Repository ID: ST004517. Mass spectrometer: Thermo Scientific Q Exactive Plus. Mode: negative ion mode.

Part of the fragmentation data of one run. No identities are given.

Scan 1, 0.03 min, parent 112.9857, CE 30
strong (>30%): 51.0586 55.4528 68.9491 97.4415
medium (5-30%): 51.1623 52.6673

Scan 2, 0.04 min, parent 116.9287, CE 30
strong (>30%): 51.8245 58.1273 86.0031 90.5567 97.4390

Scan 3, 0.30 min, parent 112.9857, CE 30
strong (>30%): 50.2221 57.4157 60.3908 66.2350 69.2900 97.4407
medium (5-30%): 69.2865

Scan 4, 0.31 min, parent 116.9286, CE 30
strong (>30%): 62.4834 73.6733 95.1071 107.4879

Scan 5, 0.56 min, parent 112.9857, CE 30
strong (>30%): 61.2968 69.2909 75.9054 82.2445 90.7893 111.4830

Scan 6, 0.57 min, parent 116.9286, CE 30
strong (>30%): 68.1410 74.9238 86.6541 102.0421 108.0461

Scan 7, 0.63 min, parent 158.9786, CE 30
strong (>30%): 102.9887 130.9835
medium (5-30%): 131.9844
weak (<5%): 86.9936 103.9894 114.9885 158.9782

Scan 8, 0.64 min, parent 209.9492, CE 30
strong (>30%): 61.9883 209.9494
medium (5-30%): 62.9949
weak (<5%): 131.1466

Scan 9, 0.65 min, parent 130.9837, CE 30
strong (>30%): 53.7431 53.9194 69.4834 75.4117

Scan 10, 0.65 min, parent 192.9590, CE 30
strong (>30%): 61.9883 164.9639
medium (5-30%): 165.9645 192.9584
weak (<5%): 78.9590 90.9333 120.9553 121.1229

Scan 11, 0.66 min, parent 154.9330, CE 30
strong (>30%): 110.9432
medium (5-30%): 63.5511 72.8083 91.7854 97.4369 138.3716

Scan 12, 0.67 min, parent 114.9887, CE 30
strong (>30%): 60.8807 60.9245 70.5975 78.0387 112.8776

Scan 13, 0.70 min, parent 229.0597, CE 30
strong (>30%): 145.0981
weak (<5%): 146.1020

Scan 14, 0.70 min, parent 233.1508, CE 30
strong (>30%): 173.1293 233.1546
medium (5-30%): 128.0717 145.0986 147.0671

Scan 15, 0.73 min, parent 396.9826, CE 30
strong (>30%): 145.0982 229.0596
medium (5-30%): 128.9595
weak (<5%): 61.9884 145.9498 146.1018 229.0363 229.0829 312.7912

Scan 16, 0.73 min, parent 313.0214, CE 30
strong (>30%): 145.0982
medium (5-30%): 61.9883 128.9597 229.0597
weak (<5%): 75.9387 142.1594 145.9500 146.1017 169.9843 287.2366

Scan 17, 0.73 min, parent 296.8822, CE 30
strong (>30%): 128.9595

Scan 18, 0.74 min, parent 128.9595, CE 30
strong (>30%): 52.3438 63.7469 63.8315 65.5135 70.0773 72.4402 76.1638 77.9810 78.4720 83.4089 91.6634

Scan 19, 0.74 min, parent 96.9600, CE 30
strong (>30%): 78.9590 96.9601
weak (<5%): 79.9573

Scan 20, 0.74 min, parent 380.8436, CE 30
strong (>30%): 128.9595
medium (5-30%): 212.9210
weak (<5%): 296.8823

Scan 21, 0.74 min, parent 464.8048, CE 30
strong (>30%): 128.9595
medium (5-30%): 212.9210 296.8822
weak (<5%): 129.9628

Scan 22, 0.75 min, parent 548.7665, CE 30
strong (>30%): 128.9595 296.8822
medium (5-30%): 212.9209 380.8438

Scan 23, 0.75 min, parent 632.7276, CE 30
strong (>30%): 128.9595 296.8822
medium (5-30%): 212.9211 380.8437
weak (<5%): 78.9590 104.0353 112.9853 145.0617 213.0498 297.8843 464.8033

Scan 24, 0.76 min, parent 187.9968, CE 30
strong (>30%): 104.0352
medium (5-30%): 72.0091 74.0247
weak (<5%): 105.0385

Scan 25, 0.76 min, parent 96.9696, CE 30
strong (>30%): 78.9590
medium (5-30%): 96.9695

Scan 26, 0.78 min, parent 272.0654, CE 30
strong (>30%): 96.9695
medium (5-30%): 78.9590 131.0825 174.0884

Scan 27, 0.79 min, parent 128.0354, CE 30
strong (>30%): 53.9009 64.4019 68.4457 70.6888 80.8991

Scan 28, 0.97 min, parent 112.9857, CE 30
strong (>30%): 68.6286 97.4407
medium (5-30%): 58.4699 59.7498 80.5679 87.5883 91.9199

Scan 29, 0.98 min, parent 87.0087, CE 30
strong (>30%): 87.0086
medium (5-30%): 59.0138 70.0932

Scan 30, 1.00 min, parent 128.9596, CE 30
strong (>30%): 50.6293 55.6204 70.3138 73.9683 108.5666

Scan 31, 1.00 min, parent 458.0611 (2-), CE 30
strong (>30%): 96.9600 300.0395 458.0609
medium (5-30%): 85.0293 87.0085 113.0242 138.9707 142.0506 175.0247 198.9923 282.0301 324.0391 342.0503 616.0849

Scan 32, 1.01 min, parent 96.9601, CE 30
strong (>30%): 78.9590 96.9600
weak (<5%): 79.9573

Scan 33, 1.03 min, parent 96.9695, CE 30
strong (>30%): 78.9590
medium (5-30%): 96.9691
weak (<5%): 79.9573

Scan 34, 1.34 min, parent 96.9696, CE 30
strong (>30%): 78.9590
medium (5-30%): 96.9692
weak (<5%): 79.9574

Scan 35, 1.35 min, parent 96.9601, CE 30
strong (>30%): 78.9590 96.9600
weak (<5%): 79.9573

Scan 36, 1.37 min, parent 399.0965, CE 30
strong (>30%): 180.0666 399.0964
medium (5-30%): 101.0243 163.0400 218.0225
weak (<5%): 71.0136 72.0089 73.0293 93.0342 107.0500 119.0499 161.0456 181.0698 218.0022

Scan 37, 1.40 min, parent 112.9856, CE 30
strong (>30%): 57.6323 71.0207 71.0416 72.7774 80.3807

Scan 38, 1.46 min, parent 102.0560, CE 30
strong (>30%): 77.5108 89.6285 91.9524 97.4417

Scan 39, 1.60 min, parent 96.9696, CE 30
strong (>30%): 78.9590
medium (5-30%): 96.9692
weak (<5%): 79.9574

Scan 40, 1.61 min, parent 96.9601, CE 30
strong (>30%): 78.9590 96.9600
weak (<5%): 70.0745 79.9573

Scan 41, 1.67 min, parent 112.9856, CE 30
strong (>30%): 90.3306 94.6436 97.4396

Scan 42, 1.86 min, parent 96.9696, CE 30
strong (>30%): 78.9590
medium (5-30%): 96.9692
weak (<5%): 79.9574

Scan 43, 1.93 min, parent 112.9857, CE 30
strong (>30%): 51.3863 56.3708 97.4419

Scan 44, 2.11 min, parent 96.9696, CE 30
strong (>30%): 78.9590
medium (5-30%): 96.9692
weak (<5%): 70.0716 79.9573

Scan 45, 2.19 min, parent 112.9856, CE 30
strong (>30%): 52.0066 55.1538 55.1766 55.5378 59.6301 99.6612

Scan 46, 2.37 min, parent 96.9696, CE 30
strong (>30%): 78.9590
medium (5-30%): 96.9693
weak (<5%): 70.0698 79.9572

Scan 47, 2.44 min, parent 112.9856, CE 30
strong (>30%): 54.7090 61.2220 70.6935 95.8123

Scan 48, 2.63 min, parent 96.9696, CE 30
strong (>30%): 78.9589
medium (5-30%): 96.9692
weak (<5%): 79.9571

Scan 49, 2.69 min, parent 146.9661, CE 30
strong (>30%): 61.9883
medium (5-30%): 87.9252 102.9486 123.9467
weak (<5%): 70.9358

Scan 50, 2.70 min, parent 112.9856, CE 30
strong (>30%): 61.2205 71.3606 74.3600 76.4212 91.7776

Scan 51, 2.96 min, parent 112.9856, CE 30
strong (>30%): 53.0641 68.2731 75.1081 77.6622 92.1122

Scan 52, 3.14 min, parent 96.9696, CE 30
strong (>30%): 78.9589
medium (5-30%): 96.9694
weak (<5%): 79.9572

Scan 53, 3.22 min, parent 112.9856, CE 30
strong (>30%): 53.4263 85.0393

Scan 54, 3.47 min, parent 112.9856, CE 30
strong (>30%): 85.6610 93.1660 97.4400

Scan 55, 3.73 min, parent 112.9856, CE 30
strong (>30%): 61.9470 64.5028 66.7262 70.4911 75.6600

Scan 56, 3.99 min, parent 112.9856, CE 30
strong (>30%): 63.1043 76.5162 92.8539

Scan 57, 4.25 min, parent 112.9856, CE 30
strong (>30%): 57.5182 59.0196 62.0317 74.7845 76.7007 80.9514 106.3074

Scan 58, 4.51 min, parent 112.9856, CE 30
strong (>30%): 55.3537 66.2086 91.2527

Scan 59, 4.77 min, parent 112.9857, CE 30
strong (>30%): 51.8484 63.5914 72.1653 77.1809 79.8201 81.1455

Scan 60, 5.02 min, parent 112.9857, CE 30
strong (>30%): 64.1909 70.3556 78.3472 98.1547
